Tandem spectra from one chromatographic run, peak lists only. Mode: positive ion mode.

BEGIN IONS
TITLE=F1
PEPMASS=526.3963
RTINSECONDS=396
387.249 100
413.270 46
523.324 42
524.309 42
523.374 41
511.342 41
524.348 40
492.336 39
329.209 37
355.223 37
133.096 33
366.017 33
154.112 32
325.168 32
END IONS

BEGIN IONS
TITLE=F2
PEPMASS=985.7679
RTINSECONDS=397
159.115 100
249.112 99
659.386 83
184.078 82
645.363 82
153.092 78
395.248 76
113.117 74
405.185 74
983.558 74
545.285 71
362.196 67
135.079 66
283.120 66
END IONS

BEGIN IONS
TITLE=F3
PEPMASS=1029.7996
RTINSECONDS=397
227.131 100
563.384 84
1027.609 82
479.305 64
529.358 57
953.614 57
631.421 54
1026.594 53
233.077 52
181.127 50
261.104 50
309.079 50
242.153 49
448.253 49
END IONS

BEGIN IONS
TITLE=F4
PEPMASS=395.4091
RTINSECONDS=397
145.101 100
119.085 88
131.085 79
159.116 76
105.071 70
157.101 65
143.085 59
133.104 54
117.070 51
129.070 51
173.136 36
158.108 36
199.147 35
95.086 34
END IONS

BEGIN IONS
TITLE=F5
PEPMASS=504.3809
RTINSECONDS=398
273.178 100
501.365 50
274.181 49
293.208 47
502.399 37
501.320 35
233.111 27
459.282 26
502.853 25
374.357 24
190.144 23
286.152 22
502.361 22
235.129 22
END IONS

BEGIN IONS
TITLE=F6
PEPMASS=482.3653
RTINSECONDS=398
480.328 100
197.080 83
480.310 78
285.242 71
151.115 68
479.313 55
189.171 53
187.144 52
467.345 51
357.235 50
203.104 47
175.106 46
480.393 46
165.130 45
END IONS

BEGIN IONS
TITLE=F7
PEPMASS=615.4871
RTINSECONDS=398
613.392 100
145.102 83
159.117 71
151.110 69
420.253 67
580.370 65
319.232 58
321.175 58
345.209 56
189.102 55
287.163 55
267.163 53
177.120 52
612.396 52
END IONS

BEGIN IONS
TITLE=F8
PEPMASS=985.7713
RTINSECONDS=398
463.306 100
555.356 96
983.554 95
584.363 89
325.193 88
399.233 88
503.328 83
132.055 82
503.287 82
983.642 82
653.446 79
473.225 77
542.322 77
969.623 77
END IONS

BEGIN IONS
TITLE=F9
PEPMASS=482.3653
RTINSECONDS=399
95.085 100
233.186 97
479.351 74
480.330 71
171.110 70
365.273 68
427.216 67
329.254 63
293.219 62
480.375 56
388.834 52
435.248 52
225.074 51
297.217 51
END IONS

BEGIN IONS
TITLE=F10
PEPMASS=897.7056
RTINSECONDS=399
895.550 100
427.211 74
894.518 49
311.264 37
453.360 37
467.283 33
869.353 31
445.301 26
235.207 26
483.372 26
401.252 25
113.060 25
227.119 25
310.327 25
END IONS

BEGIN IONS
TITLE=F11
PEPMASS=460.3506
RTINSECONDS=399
213.111 100
232.134 66
155.074 63
180.105 63
193.153 62
109.064 60
121.106 60
301.963 60
109.030 59
454.443 59
397.370 58
251.207 57
389.101 57
81.960 56
END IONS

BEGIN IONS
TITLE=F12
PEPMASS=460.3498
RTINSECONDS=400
285.238 100
175.094 97
158.103 90
441.308 81
457.344 76
286.241 75
213.126 63
457.300 60
95.089 59
442.319 58
438.953 54
125.064 52
153.087 52
239.198 52
END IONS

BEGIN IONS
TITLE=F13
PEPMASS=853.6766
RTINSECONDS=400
574.303 100
331.199 99
851.545 98
309.167 85
415.271 83
688.470 73
427.203 71
440.270 61
352.241 60
849.510 59
504.139 58
243.185 57
353.224 57
719.044 57
END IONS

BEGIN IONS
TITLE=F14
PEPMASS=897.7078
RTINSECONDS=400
895.598 100
149.096 95
893.635 95
895.553 91
876.540 81
439.248 78
261.149 76
485.336 72
225.134 71
719.483 67
893.540 67
131.081 63
511.250 63
649.899 62
END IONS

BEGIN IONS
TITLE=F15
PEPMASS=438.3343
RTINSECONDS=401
161.136 100
145.098 93
435.302 84
263.207 73
436.354 67
436.318 65
420.308 64
242.144 61
281.160 61
342.148 61
248.212 60
317.218 60
430.272 60
121.060 57
END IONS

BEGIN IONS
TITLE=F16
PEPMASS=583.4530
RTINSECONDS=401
581.362 100
179.148 56
314.228 36
449.295 36
267.161 34
484.422 34
580.391 34
262.185 34
355.218 33
393.227 33
155.117 32
205.057 32
416.335 31
209.111 30
END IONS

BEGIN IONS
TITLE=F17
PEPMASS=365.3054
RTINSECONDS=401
153.023 100
131.090 90
295.126 85
249.037 84
106.041 81
159.120 81
247.248 81
300.897 81
173.964 74
363.271 73
193.164 69
84.012 68
176.140 68
214.111 68
END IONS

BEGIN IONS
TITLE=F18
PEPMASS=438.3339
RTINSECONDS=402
435.302 100
123.121 88
355.270 76
199.152 70
373.896 60
418.307 57
435.347 56
300.145 52
399.319 52
421.351 52
177.123 49
201.156 49
159.202 48
199.129 48
END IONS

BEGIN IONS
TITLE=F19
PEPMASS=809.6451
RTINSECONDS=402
184.075 100
397.255 20
213.128 19
515.258 17
154.058 17
485.354 16
289.173 15
806.779 15
807.514 15
807.129 15
598.460 14
572.369 14
293.138 13
407.438 13
END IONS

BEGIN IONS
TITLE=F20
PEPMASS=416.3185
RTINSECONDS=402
173.133 100
397.300 73
382.384 64
413.760 60
179.180 57
202.177 57
414.312 55
198.244 54
193.175 53
167.073 52
177.170 52
159.082 51
273.214 51
135.116 50
END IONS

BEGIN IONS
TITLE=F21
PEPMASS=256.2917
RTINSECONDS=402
102.090 100
152.937 62
88.910 59
186.200 59
144.150 58
238.257 55
127.972 52
95.083 50
127.073 48
228.236 48
213.837 46
214.172 46
158.153 45
133.108 42
END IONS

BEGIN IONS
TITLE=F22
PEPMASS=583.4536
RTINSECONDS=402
581.359 100
580.394 36
317.180 35
441.238 32
211.091 28
311.284 26
313.274 25
580.324 25
387.260 24
366.238 23
317.224 21
307.193 20
179.140 19
261.109 19
END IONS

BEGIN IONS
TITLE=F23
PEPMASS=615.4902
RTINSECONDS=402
613.414 100
615.490 75
317.168 54
205.200 46
214.140 44
151.040 43
612.422 43
143.102 42
173.099 42
321.171 42
215.148 41
93.071 40
117.070 40
207.093 40
END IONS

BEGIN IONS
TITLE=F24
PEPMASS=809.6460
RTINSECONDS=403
807.544 100
184.071 85
807.502 66
185.074 63
806.525 52
497.327 47
255.174 46
805.501 45
802.231 42
766.534 40
425.307 39
791.511 38
806.503 37
135.026 36
END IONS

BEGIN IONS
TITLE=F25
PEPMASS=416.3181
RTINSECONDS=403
413.331 100
133.099 79
179.102 75
243.110 69
168.110 66
109.103 65
149.142 65
114.092 64
204.039 64
295.062 64
295.283 64
249.178 63
373.169 63
245.223 60
END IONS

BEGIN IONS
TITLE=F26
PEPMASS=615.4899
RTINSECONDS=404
613.382 100
229.112 54
119.092 48
501.333 47
333.162 46
308.847 46
116.061 43
57.931 41
123.121 38
159.082 37
159.122 36
439.322 36
122.058 35
317.176 35
END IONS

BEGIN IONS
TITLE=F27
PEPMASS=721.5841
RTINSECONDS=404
719.459 100
465.338 31
717.447 30
267.120 29
183.112 27
533.332 26
718.494 25
437.250 25
701.463 25
679.426 24
204.107 23
545.329 23
466.338 22
493.326 21
END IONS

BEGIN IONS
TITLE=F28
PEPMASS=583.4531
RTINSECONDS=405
581.385 100
227.132 30
211.091 30
565.435 24
277.122 21
262.256 19
267.164 19
360.182 19
137.163 18
177.096 18
229.051 18
263.200 18
314.136 18
326.207 18
END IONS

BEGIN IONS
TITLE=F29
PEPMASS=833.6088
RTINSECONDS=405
765.528 100
831.532 48
581.382 30
830.508 27
465.350 25
766.536 25
145.102 25
574.501 24
333.141 24
249.143 23
184.076 23
507.321 22
573.501 21
450.328 19
END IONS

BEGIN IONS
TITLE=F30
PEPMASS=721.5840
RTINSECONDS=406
465.330 100
719.452 89
437.236 67
719.506 64
718.454 62
431.273 57
401.212 56
111.079 55
561.318 49
308.190 48
END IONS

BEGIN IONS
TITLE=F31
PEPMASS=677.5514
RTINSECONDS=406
675.435 100
189.090 46
243.131 43
558.401 39
674.403 39
244.121 37
365.137 36
387.253 36
323.119 35
666.975 35
394.220 35
674.446 35
674.831 35
672.920 34
END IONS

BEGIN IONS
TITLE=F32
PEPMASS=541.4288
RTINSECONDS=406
539.372 100
337.207 68
499.347 65
445.277 62
223.181 59
249.127 58
215.141 58
129.094 56
135.137 55
137.100 54
238.064 51
242.146 51
271.127 49
178.130 48
END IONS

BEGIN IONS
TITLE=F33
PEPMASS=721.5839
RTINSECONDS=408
719.454 100
565.318 41
463.259 35
718.451 33
319.186 32
561.364 31
663.402 31
412.361 29
419.242 29
533.383 29
187.082 28
717.449 28
718.537 27
409.274 27
END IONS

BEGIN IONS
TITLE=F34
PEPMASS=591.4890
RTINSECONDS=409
589.428 100
411.362 63
412.364 20
317.169 5
157.101 4
133.100 3
175.110 3
393.354 3
107.051 3
413.371 2
159.113 2
430.390 2
429.372 2
123.116 2
END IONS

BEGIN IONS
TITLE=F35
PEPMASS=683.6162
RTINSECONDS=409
353.265 100
681.459 34
354.269 30
417.224 20
680.440 19
354.221 16
482.316 16
184.070 15
680.472 15
679.483 15
351.688 15
472.301 14
495.315 13
387.234 13
END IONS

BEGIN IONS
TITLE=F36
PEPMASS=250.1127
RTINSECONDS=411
176.062 100
203.073 90
204.080 70
177.068 49
232.075 33
202.062 19
178.082 16
152.067 15
150.052 15
151.055 14
203.101 13
201.057 11
154.026 10
174.053 9
END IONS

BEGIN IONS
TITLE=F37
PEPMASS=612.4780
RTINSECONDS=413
317.168 100
609.383 81
610.408 66
203.051 53
333.216 39
167.111 38
351.226 38
289.151 37
545.423 33
173.123 32
610.318 30
108.090 29
296.237 27
412.358 27
END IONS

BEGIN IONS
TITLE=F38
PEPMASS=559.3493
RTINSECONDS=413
261.145 100
479.338 88
142.937 84
319.221 74
557.366 72
455.359 66
557.399 61
193.156 59
319.186 54
109.099 50
439.334 49
349.267 47
265.102 46
314.274 46
END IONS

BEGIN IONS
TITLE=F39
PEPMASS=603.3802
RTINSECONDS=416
600.451 100
601.443 72
601.411 60
563.395 34
317.173 32
161.098 31
287.146 30
483.364 30
599.443 27
347.179 27
563.382 26
303.153 26
523.358 25
331.205 25
END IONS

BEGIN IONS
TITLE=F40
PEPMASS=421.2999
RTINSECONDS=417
97.067 100
361.231 96
153.055 80
419.297 76
125.056 70
309.133 54
107.083 52
107.046 51
171.059 46
129.067 45
160.008 45
179.073 45
227.135 45
101.067 44
END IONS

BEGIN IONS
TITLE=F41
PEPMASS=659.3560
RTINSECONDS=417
657.417 100
657.458 72
107.083 65
91.054 54
333.171 46
317.170 45
347.221 44
656.445 40
402.227 38
63.005 37
362.216 36
409.233 36
609.719 36
249.180 35
END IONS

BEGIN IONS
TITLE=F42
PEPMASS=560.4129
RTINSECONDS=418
261.146 100
557.375 95
558.366 46
235.127 38
313.268 38
303.139 37
294.207 35
314.735 35
231.147 34
449.348 33
541.367 33
179.110 31
520.370 31
412.240 29
END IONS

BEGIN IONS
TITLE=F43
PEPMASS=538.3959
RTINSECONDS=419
535.371 100
536.397 90
536.360 54
121.100 46
207.125 45
410.797 39
319.218 38
388.246 38
111.043 37
297.069 36
393.704 35
140.860 34
495.321 34
342.269 34
END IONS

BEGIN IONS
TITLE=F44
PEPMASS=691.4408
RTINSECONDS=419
571.419 100
689.442 58
572.414 52
239.078 40
378.219 36
121.065 35
587.402 34
607.418 30
239.103 29
688.466 28
292.151 27
687.436 27
676.440 26
249.156 25
END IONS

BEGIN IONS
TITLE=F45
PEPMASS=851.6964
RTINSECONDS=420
227.124 100
109.103 84
849.550 84
589.441 73
848.546 72
159.122 65
565.366 65
742.345 63
188.880 61
447.282 58
435.364 55
699.313 55
146.112 53
191.105 53
END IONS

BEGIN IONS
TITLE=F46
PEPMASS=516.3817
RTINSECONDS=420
514.362 100
513.360 52
456.317 45
187.145 43
321.242 41
193.124 41
371.254 37
499.355 33
371.281 33
497.339 33
225.110 32
327.233 32
121.067 31
281.253 31
END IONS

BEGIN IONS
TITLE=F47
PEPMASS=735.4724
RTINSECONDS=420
615.441 100
733.477 84
142.942 43
451.206 36
732.443 33
283.116 30
556.467 30
617.439 29
209.820 27
533.380 27
731.500 27
325.218 26
368.361 25
693.765 24
END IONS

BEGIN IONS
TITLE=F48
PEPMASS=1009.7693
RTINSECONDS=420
1007.655 100
522.340 83
537.348 72
623.378 72
1006.627 71
233.113 67
543.356 67
336.259 65
138.033 64
263.099 62
583.335 62
153.139 61
1007.690 60
735.396 59
END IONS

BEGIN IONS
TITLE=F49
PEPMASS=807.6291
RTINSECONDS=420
805.524 100
184.073 51
804.516 51
735.417 46
803.502 44
804.472 41
803.555 41
303.202 35
105.082 33
804.565 33
609.357 32
359.191 31
261.107 29
331.187 27
END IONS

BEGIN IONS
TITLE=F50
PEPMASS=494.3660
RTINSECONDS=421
381.274 100
491.334 65
492.338 49
169.050 48
183.065 45
319.228 45
327.287 40
476.354 39
313.273 37
396.894 34
479.310 33
380.294 32
448.477 32
125.057 31
END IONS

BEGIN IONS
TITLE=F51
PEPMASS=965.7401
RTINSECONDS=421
963.606 100
495.328 85
963.625 77
507.332 65
483.328 61
359.208 50
450.226 47
491.333 47
491.229 47
492.336 47
962.546 47
675.518 45
963.561 45
147.120 45
END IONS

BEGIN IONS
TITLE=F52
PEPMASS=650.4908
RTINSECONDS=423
647.437 100
648.434 89
647.480 41
281.135 38
197.083 34
319.231 34
209.126 31
333.239 29
325.192 26
635.461 25
646.438 25
283.160 24
613.409 24
201.144 23
END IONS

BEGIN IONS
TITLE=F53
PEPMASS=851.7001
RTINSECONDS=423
851.691 100
848.586 68
309.278 54
849.559 51
191.101 36
54.913 33
271.101 32
319.181 32
574.479 32
184.073 31
233.144 31
746.473 30
533.357 30
849.636 30
END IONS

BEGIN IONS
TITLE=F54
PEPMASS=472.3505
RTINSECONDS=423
472.355 100
313.268 60
217.110 59
125.059 57
237.221 51
331.209 45
365.139 43
115.082 42
453.375 39
130.090 38
327.287 38
221.186 37
371.275 37
124.114 36
END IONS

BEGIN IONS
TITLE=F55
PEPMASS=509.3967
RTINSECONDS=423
105.072 100
507.324 97
211.096 79
507.358 75
99.050 57
179.113 49
205.200 49
398.342 48
125.097 47
179.153 47
193.089 47
333.282 47
119.049 46
163.145 46
END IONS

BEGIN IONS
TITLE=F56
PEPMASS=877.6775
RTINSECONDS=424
875.587 100
875.532 93
596.352 48
874.545 48
595.336 42
667.372 41
481.357 40
875.447 40
873.624 37
513.324 36
337.266 36
391.240 36
874.651 36
282.110 35
END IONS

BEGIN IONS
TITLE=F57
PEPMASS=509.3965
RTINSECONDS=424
507.327 100
143.086 51
211.092 44
222.261 37
211.127 36
200.166 35
153.087 34
372.156 34
475.248 34
171.115 34
185.154 33
199.009 32
507.264 32
169.047 31
END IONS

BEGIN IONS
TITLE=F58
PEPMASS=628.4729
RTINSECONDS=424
626.420 100
625.365 96
359.224 76
626.490 63
625.430 61
505.350 60
389.250 57
563.368 56
233.116 55
331.201 53
318.183 48
453.303 48
239.190 45
343.149 45
END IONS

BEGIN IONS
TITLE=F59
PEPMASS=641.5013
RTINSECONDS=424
606.391 100
639.441 80
455.340 63
639.423 60
373.230 56
345.205 46
315.201 44
638.442 36
425.299 30
169.083 28
193.161 28
272.252 27
317.206 27
183.154 26
END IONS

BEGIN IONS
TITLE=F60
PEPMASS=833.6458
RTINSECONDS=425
184.069 100
830.555 94
551.305 84
573.491 84
831.543 75
121.100 72
125.097 64
533.272 60
360.204 57
509.342 56
532.349 53
178.231 52
197.086 50
437.302 50
END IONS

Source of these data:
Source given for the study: LapTop
MS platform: maXis
Study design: 47 runs from 96-well plate positions, measured on a maXis instrument.
Data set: LapTop v2
MassIVE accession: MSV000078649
